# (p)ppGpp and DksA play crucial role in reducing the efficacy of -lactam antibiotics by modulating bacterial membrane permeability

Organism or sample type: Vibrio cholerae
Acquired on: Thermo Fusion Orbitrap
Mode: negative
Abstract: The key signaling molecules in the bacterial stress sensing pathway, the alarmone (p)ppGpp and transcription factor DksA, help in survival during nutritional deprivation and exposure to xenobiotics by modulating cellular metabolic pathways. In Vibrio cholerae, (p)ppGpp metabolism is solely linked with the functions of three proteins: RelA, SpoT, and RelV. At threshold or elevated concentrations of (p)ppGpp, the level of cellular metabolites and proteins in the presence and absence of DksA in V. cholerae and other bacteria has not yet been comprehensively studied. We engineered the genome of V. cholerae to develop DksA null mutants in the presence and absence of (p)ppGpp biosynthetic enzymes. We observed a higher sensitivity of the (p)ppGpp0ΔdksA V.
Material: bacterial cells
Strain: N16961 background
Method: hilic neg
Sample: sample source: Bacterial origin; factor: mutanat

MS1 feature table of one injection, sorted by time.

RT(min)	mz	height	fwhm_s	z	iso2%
2.18	632.4219	1.5e4	35	-	-
2.18	155.9110	1.5e4	11	-	-
2.18	257.1144	1.5e4	12	-	-
2.18	614.4508	1.4e4	34	-	-
2.18	244.7875	1.4e4	37	-	-
2.18	690.3807	1.3e4	35	-	-
2.18	186.0772	1.3e4	25	-	-
2.18	158.8466	1.3e4	35	-	-
2.18	338.6890	1.2e4	34	-	-
2.18	123.0214	1.2e4	9	-	-
2.18	97.0293	1.1e4	11	-	-
2.18	294.1793	1.1e4	195	-	-
2.18	262.0934	1.0e4	7	-	-
2.18	204.0279	1.0e4	7	-	-
2.18	634.4195	1.0e4	34	-	-
2.18	128.9990	1.0e4	7	-	-
2.18	470.5802	9.1e3	32	-	-
2.18	130.9573	9.1e3	44	-	-
2.18	300.7491	8.9e3	35	-	-
2.18	285.1822	8.8e3	37	-	-
2.18	322.1145	8.6e3	11	-	-
2.18	489.6615	8.5e3	14	-	-
2.18	185.0568	8.1e3	7	-	-
2.18	462.5912	8.1e3	12	-	-
2.18	257.2399	7.8e3	37	-	-
2.18	182.9301	7.2e3	7	-	-
2.18	990.1058	7.0e3	11	-	-
2.18	192.9586	7.0e3	28	-	-
2.18	172.0978	6.4e3	16	-	-
2.18	230.1035	6.4e3	7	-	-
2.18	552.4977	6.3e3	14	-	-
2.18	188.0564	6.2e3	11	-	-
2.18	713.4564	5.6e3	9	-	-
2.21	153.8685	3.7e4	12	-	-
2.21	220.0018	3.1e4	9	-	-
2.21	119.9468	3.0e4	12	-	-
2.21	196.9986	2.8e4	7	-	-
2.21	200.0235	2.7e4	9	-	-
2.21	389.2911	2.6e4	232	-	-
2.21	466.5853	2.4e4	35	-	-
2.21	205.9861	2.4e4	7	-	-
2.21	83.0249	2.3e4	317	-	-
2.21	624.4346	2.3e4	12	-	-
2.21	197.9543	2.2e4	9	-	-
2.21	282.8664	2.0e4	9	-	-
2.21	627.4088	1.9e4	7	-	-
2.21	71.0137	1.9e4	48	-	-
2.21	131.0712	1.9e4	18	-	-
2.21	325.0887	1.9e4	9	-	-
2.21	284.8635	1.7e4	9	-	-
2.21	468.5827	1.6e4	11	-	-
2.21	117.9285	1.4e4	44	-	-
2.21	392.2138	1.4e4	14	-	-
2.21	486.5540	1.3e4	32	-	-
2.21	99.9256	1.3e4	207	-	-
2.21	538.5206	1.3e4	35	-	-
2.21	121.9439	1.2e4	11	-	-
2.21	704.3574	1.2e4	35	-	-
2.21	688.3834	1.1e4	35	-	-
2.21	175.0611	1.0e4	11	-	-
2.21	388.6583	9.5e3	34	-	-
2.21	986.1115	7.7e3	35	-	-
2.21	294.1407	7.5e3	16	-	-
2.21	166.0226	7.4e3	11	-	-
2.21	544.5128	7.2e3	35	-	-
2.21	674.4685	6.6e3	14	-	-
2.21	168.9343	6.3e3	7	-	-
2.21	690.4988	6.3e3	11	-	-
2.21	672.4099	5.0e3	12	-	-
2.24	199.8050	5.1e4	28	-	-
2.24	184.0382	2.4e4	23	-	-
2.24	155.8655	2.3e4	18	-	-
2.24	184.9083	2.1e4	7	-	-
2.24	201.1132	2.0e4	34	-	-
2.24	179.9833	1.8e4	7	-	-
2.24	154.8977	1.6e4	7	-	-
2.24	520.2475	1.5e4	12	-	-
2.24	417.3224	1.2e4	18	-	-
2.24	509.9341	1.0e4	34	-	-
2.24	408.7036	9.8e3	7	-	-
2.24	184.0615	9.4e3	14	-	-
2.24	692.3780	8.3e3	34	-	-
2.24	167.8366	8.3e3	14	-	-
2.24	260.0333	7.9e3	32	-	-
2.24	178.0720	7.9e3	18	-	-
2.24	114.9339	7.6e3	35	-	-
2.24	123.9019	7.5e3	32	-	-
2.27	132.9463	4.7e4	44	-	-
2.27	171.0429	3.1e4	23	-	-
2.27	116.9723	1.6e4	43	-	-
2.27	173.0399	1.2e4	21	-	-
2.27	201.8020	1.2e4	21	-	-
2.27	160.0614	1.1e4	21	-	-
2.27	112.9878	1.1e4	60	-	-
2.27	122.0326	9.0e3	101	-	-
2.27	391.2201	9.0e3	12	-	-
2.27	134.8660	8.6e3	39	-	-
2.27	186.0352	8.5e3	21	-	-
2.27	225.1861	8.2e3	60	-	-
2.27	221.8425	6.8e3	30	-	-
2.27	125.0355	6.7e3	14	-	-
2.27	110.0246	6.6e3	34	-	-
2.30	151.0611	4.6e4	21	-	-
2.30	544.2919	4.5e4	12	1	-
2.30	201.0255	1.9e4	37	-	-
2.30	220.9803	1.3e4	7	-	-
2.30	181.0273	1.2e4	9	-	-
2.30	99.0450	1.0e4	16	-	-
2.30	530.2761	9.4e3	9	-	-
2.30	261.8926	8.1e3	30	-	-
2.30	422.0723	7.7e3	32	-	-
2.30	357.7189	5.3e3	9	-	-
2.33	212.9685	4.1e4	9	-	-
2.33	254.9353	3.9e4	11	-	-
2.33	218.9833	2.7e4	9	-	-
2.33	234.9759	2.2e4	39	-	-
2.33	156.0068	2.0e4	9	-	-
2.33	418.1105	1.8e4	7	-	-
2.33	243.0278	1.5e4	9	-	-
2.33	229.0121	1.4e4	7	-	-
2.33	480.1123	1.3e4	9	-	-
2.33	144.0453	9.6e3	170	-	-
2.33	213.1245	8.6e3	11	-	-
2.33	660.4583	8.3e3	37	-	-
2.36	189.0339	3.3e4	21	-	-
2.36	239.9876	3.0e4	11	-	-
2.36	92.0252	2.6e4	30	-	-
2.36	148.0614	2.3e4	23	-	-
2.36	255.9615	2.1e4	9	-	-
2.36	158.0821	2.1e4	34	-	-
2.36	430.1106	2.0e4	9	-	-
2.36	230.9395	2.0e4	7	-	-
2.36	215.8864	1.8e4	7	-	-
2.36	290.0646	1.8e4	9	-	-
2.36	214.9656	1.5e4	11	-	-
2.36	127.0147	1.3e4	12	-	-
2.36	147.0297	1.1e4	20	-	-
2.36	181.0717	1.1e4	25	-	-
2.36	291.0487	1.1e4	7	-	-
2.36	112.0167	1.1e4	9	-	-
2.36	185.1547	9.1e3	213	-	-
2.36	155.0461	8.6e3	25	-	-
2.36	507.5812	6.4e3	32	-	-
2.39	213.8892	2.4e4	7	-	-
2.39	136.0281	2.2e4	28	-	-
2.39	329.1104	2.0e4	23	-	-
2.39	282.9976	2.0e4	7	-	-
2.39	232.9755	1.4e4	35	-	-
2.39	152.0022	1.2e4	9	-	-
2.39	219.8455	9.1e3	32	-	-
2.39	244.9406	6.7e3	25	-	-
2.42	164.9538	4.2e4	14	-	-
2.42	263.0190	3.4e4	14	-	-
2.42	259.8163	3.0e4	34	-	-
2.42	125.0009	2.4e4	11	-	-
2.42	310.8223	1.7e4	11	-	-
2.42	148.9800	1.6e4	12	-	-
2.42	312.8195	1.6e4	12	-	-
2.42	233.0083	1.2e4	27	-	-
2.42	225.0630	9.5e3	9	-	-
2.42	219.0102	7.3e3	7	-	-
2.42	236.9714	7.1e3	32	-	-
2.42	236.8897	6.8e3	7	-	-
2.42	139.9754	6.6e3	18	-	-
2.42	227.0050	6.5e3	23	-	-
2.42	263.8896	5.4e3	18	-	-
2.42	113.0606	5.1e3	35	-	-
2.44	172.9857	5.2e4	11	-	-
2.44	201.0381	5.0e4	11	-	-
2.44	146.9829	4.1e4	12	-	-
2.44	171.0274	2.2e4	11	-	-
2.44	311.0986	2.2e4	12	-	-
2.44	170.0238	1.5e4	25	-	-
2.44	187.0419	1.4e4	7	-	-
2.44	386.7521	1.2e4	14	-	-
2.44	364.8773	1.1e4	7	-	-
2.44	336.9515	9.7e3	11	-	-
2.44	384.7549	9.5e3	9	-	-
2.44	190.0721	9.1e3	41	-	-
2.44	460.6848	8.4e3	7	-	-
2.44	314.8169	8.2e3	9	-	-
2.44	283.7863	8.0e3	30	-	-
2.44	370.7781	7.8e3	7	-	-
2.44	366.8743	7.4e3	7	-	-
2.44	124.0402	6.8e3	25	-	-
2.44	238.8868	5.9e3	7	-	-
2.44	258.8192	5.3e3	12	-	-
2.47	195.0874	4.2e4	23	-	-
2.47	271.1666	3.4e4	35	-	-
2.47	333.0942	1.8e4	11	-	-
2.47	242.0616	1.5e4	27	-	-
2.47	189.9759	1.2e4	14	-	-
2.47	388.7494	1.1e4	9	-	-
2.47	356.1214	9.9e3	12	-	-
2.47	247.0450	8.4e3	12	-	-
2.47	253.8269	8.4e3	23	-	-
2.47	174.0020	8.3e3	14	-	-
2.47	391.0212	7.3e3	37	-	-
2.47	672.4559	6.1e3	18	-	-
2.50	240.0646	4.7e4	23	-	-
2.50	130.0144	4.0e4	9	-	-
2.50	162.0420	2.3e4	7	-	-
2.50	281.0880	2.0e4	32	-	-
2.50	202.9874	1.8e4	35	-	-
2.50	231.0446	1.6e4	11	-	-
2.50	330.2037	1.2e4	16	-	-
2.50	176.0022	9.5e3	7	-	-
2.50	143.9784	7.8e3	34	-	-
2.50	284.0625	7.6e3	16	-	-
2.50	100.0038	7.4e3	14	-	-
2.53	320.8703	4.2e4	28	-	-
2.53	318.8732	3.8e4	28	-	-
2.53	171.9469	3.0e4	23	-	-
2.53	221.0668	2.8e4	32	-	-
2.53	221.0780	1.9e4	7	-	-
2.53	215.1402	1.7e4	9	-	-
2.53	405.2276	1.2e4	9	-	-
2.53	616.4479	1.2e4	35	-	-
2.53	288.9224	9.4e3	27	-	-
2.53	988.1085	8.6e3	34	-	-
2.53	616.3852	8.6e3	34	-	-
2.53	155.9110	8.2e3	11	-	-
2.53	205.9450	7.8e3	9	-	-
2.53	185.0567	7.7e3	9	-	-
2.53	686.3865	7.4e3	20	-	-
2.53	209.8535	7.2e3	30	-	-
2.53	509.5785	6.7e3	25	-	-
2.53	200.0565	6.6e3	11	-	-
2.53	984.1142	6.6e3	11	-	-
2.53	172.0112	6.1e3	14	-	-
2.53	214.1086	5.3e3	7	-	-
2.56	284.8937	4.3e4	28	-	-
2.56	304.0634	4.0e4	21	-	-
2.56	132.0123	4.0e4	14	-	-
2.56	266.9227	2.4e4	27	-	-
2.56	302.8993	2.3e4	28	-	-
2.56	207.0623	2.2e4	7	-	-
2.56	434.0044	1.3e4	37	-	-
2.56	314.0651	1.0e4	30	-	-
2.56	300.8694	9.5e3	12	-	-
2.56	286.9254	9.2e3	25	-	-
2.56	505.2980	7.2e3	9	-	-
2.56	230.1399	7.1e3	12	-	-
2.56	992.1035	6.5e3	12	-	-
2.56	504.3044	6.3e3	28	-	-
2.56	356.8291	6.2e3	11	-	-
2.56	182.9300	5.7e3	12	-	-
2.56	246.9378	5.3e3	11	-	-
2.56	674.4076	5.3e3	14	-	-
2.56	298.7521	5.3e3	21	-	-
2.56	343.7422	5.1e3	18	-	-
2.56	188.0564	4.7e3	9	-	-
2.59	118.9181	3.4e4	43	-	-
2.59	173.0049	2.8e4	30	-	-
2.59	306.0581	2.7e4	20	-	-
2.59	259.0955	1.9e4	20	-	-
2.59	223.1188	1.7e4	20	-	-
2.59	268.9197	1.5e4	28	-	-
2.59	286.1775	1.4e4	16	-	-
2.59	227.0329	1.3e4	32	-	-
2.59	384.2506	1.3e4	18	-	-
2.59	359.7161	1.2e4	34	-	-
2.59	303.0836	8.6e3	23	-	-
2.59	990.1063	8.2e3	16	-	-
2.59	248.1739	8.1e3	37	-	-
2.59	278.8222	7.9e3	12	-	-
2.59	164.0352	7.3e3	16	-	-
2.59	507.9371	7.2e3	34	-	-
2.59	500.6591	6.9e3	32	-	-
2.59	229.0299	6.2e3	12	-	-
2.62	304.8964	2.6e4	27	-	-
2.62	91.0035	2.5e4	16	-	-
2.62	267.0724	1.5e4	28	-	-
2.62	286.8911	1.2e4	27	-	-
2.62	146.9658	1.1e4	21	-	-
2.62	289.0680	1.0e4	18	-	-
2.62	292.9253	9.1e3	9	-	-
2.62	162.9398	8.5e3	18	-	-
2.62	276.8249	8.0e3	11	-	-
2.62	140.9860	7.5e3	30	-	-
2.62	261.0926	6.6e3	16	-	-
2.62	406.9496	6.0e3	37	-	-
2.62	702.3604	5.8e3	20	-	-
2.62	433.6488	5.8e3	12	-	-
2.62	194.9869	4.8e3	12	-	-
2.65	348.0260	3.4e4	11	-	-
2.65	549.1942	3.1e4	7	-	-
2.65	151.0260	3.1e4	9	-	-
2.65	120.9276	2.5e4	20	-	-
2.65	374.0187	2.5e4	11	-	-
2.65	155.0349	2.4e4	9	-	-
2.65	218.9927	2.2e4	14	-	-
2.65	312.0952	2.1e4	23	-	-
2.65	210.9608	1.9e4	27	-	-
2.65	144.9732	1.9e4	41	-	-
2.65	199.0491	1.8e4	14	-	-
2.65	322.8676	1.7e4	27	-	-
2.65	350.0231	1.4e4	14	-	-
2.65	421.9587	1.3e4	11	-	-
2.65	408.0566	1.2e4	14	-	-
2.65	306.8936	1.1e4	25	-	-
2.65	497.8886	1.1e4	9	-	-
2.65	268.7933	9.5e3	16	-	-
2.65	361.7134	7.5e3	30	-	-
2.65	292.8379	7.3e3	14	-	-
2.65	266.7961	7.1e3	30	-	-
2.65	201.0462	6.8e3	7	-	-
2.65	432.7591	6.5e3	12	-	-
2.65	281.0548	6.3e3	9	-	-
2.65	506.6917	5.8e3	23	-	-
2.65	342.7258	5.5e3	11	-	-
2.68	112.9854	2.4e4	50	-	-
2.68	213.0881	2.1e4	14	-	-
2.68	192.9898	1.9e4	16	-	-
2.68	303.0697	1.6e4	21	-	-
2.68	309.0259	1.2e4	11	-	-
2.68	137.9178	1.2e4	23	-	-
2.68	423.9558	1.1e4	11	-	-
2.68	411.1079	1.0e4	11	-	-
2.68	290.8406	1.0e4	18	-	-
2.68	387.2755	7.8e3	12	-	-
2.68	325.0924	7.7e3	25	-	-
2.71	201.0881	1.7e4	11	-	-
2.71	316.1881	1.6e4	12	-	-
2.71	398.0276	1.5e4	35	-	-
2.71	382.8865	8.0e3	35	-	-
2.71	167.8775	6.4e3	50	-	-
2.74	336.1585	3.2e4	7	-	-
2.74	256.0773	3.1e4	7	-	-
2.74	87.0450	2.3e4	27	-	-
2.77	197.0092	4.6e4	9	-	-
2.77	229.1559	3.5e4	7	-	-
2.77	302.1723	2.7e4	7	-	-
2.77	103.0399	2.2e4	9	-	-
2.77	244.0828	2.1e4	9	-	-
2.77	88.0402	1.9e4	18	-	-
2.77	357.2146	1.7e4	11	-	-
2.77	143.0349	1.1e4	12	-	-
2.77	328.1516	1.0e4	7	-	-
2.77	193.0353	8.9e3	11	-	-
2.77	212.0565	7.5e3	11	-	-
2.77	113.0355	6.9e3	14	-	-
2.80	248.0777	5.1e4	5	-	-
2.80	173.0567	5.1e4	7	-	-
2.80	356.2193	4.8e4	7	-	-
2.80	274.1410	4.7e4	7	-	-
2.80	244.1304	4.3e4	7	-	-
2.80	200.0565	4.3e4	7	-	-
2.80	288.1567	4.2e4	7	-	-
2.80	158.0458	4.1e4	7	-	-
2.80	102.0195	4.0e4	7	-	-
2.80	262.0934	3.9e4	7	-	-
2.80	202.0723	3.7e4	11	-	-
2.80	192.0513	3.7e4	5	-	-
2.80	185.0221	3.6e4	9	-	-
2.80	156.0665	3.1e4	7	-	-
2.80	217.1082	2.9e4	7	-	-
2.80	130.0508	2.9e4	14	-	-
2.80	88.0038	2.8e4	7	-	-
2.80	147.0298	2.5e4	7	-	-
2.80	113.0242	2.4e4	16	-	-
2.80	278.0883	2.3e4	7	-	-
2.80	272.1618	2.2e4	7	-	-
2.80	172.0614	2.1e4	7	-	-
2.80	329.1832	2.1e4	9	-	-
2.80	181.0142	2.0e4	12	-	-
2.80	186.0772	2.0e4	7	-	-
2.80	392.1830	1.9e4	7	-	-
2.80	188.0564	1.9e4	9	-	-
2.80	175.0611	1.8e4	14	-	-
2.80	298.1774	1.7e4	9	-	-
2.80	256.0593	1.7e4	9	-	-
2.80	130.0872	1.7e4	14	-	-
2.80	328.1880	1.6e4	7	-	-
2.80	189.0404	1.5e4	11	-	-
2.80	126.0195	1.5e4	14	-	-
2.80	114.0195	1.4e4	41	-	-
2.80	214.0722	1.4e4	11	-	-
2.80	215.0562	1.4e4	7	-	-
2.80	216.0878	1.3e4	12	-	-
2.80	189.0768	1.2e4	11	-	-
2.80	208.0286	1.1e4	9	-	-
2.80	305.0450	1.1e4	7	-	-
2.80	314.1726	1.1e4	9	-	-
2.80	260.0778	9.4e3	7	-	-
2.80	205.0718	9.3e3	7	-	-
2.80	221.0933	9.3e3	11	-	-
2.80	159.0662	8.7e3	27	-	-
2.80	234.0984	8.5e3	11	-	-
2.80	100.0402	8.1e3	9	-	-
2.83	129.0192	4.8e4	11	-	-
2.83	377.1356	4.3e4	7	-	-
2.83	326.1108	4.3e4	32	-	-
2.83	144.0301	3.6e4	11	-	-
2.83	252.0185	3.5e4	7	-	-
2.83	323.0887	3.2e4	7	-	-
2.83	185.0455	3.1e4	7	-	-
2.83	246.0985	3.0e4	7	-	-
2.83	173.0455	2.9e4	11	-	-
2.83	167.0019	2.5e4	7	-	-
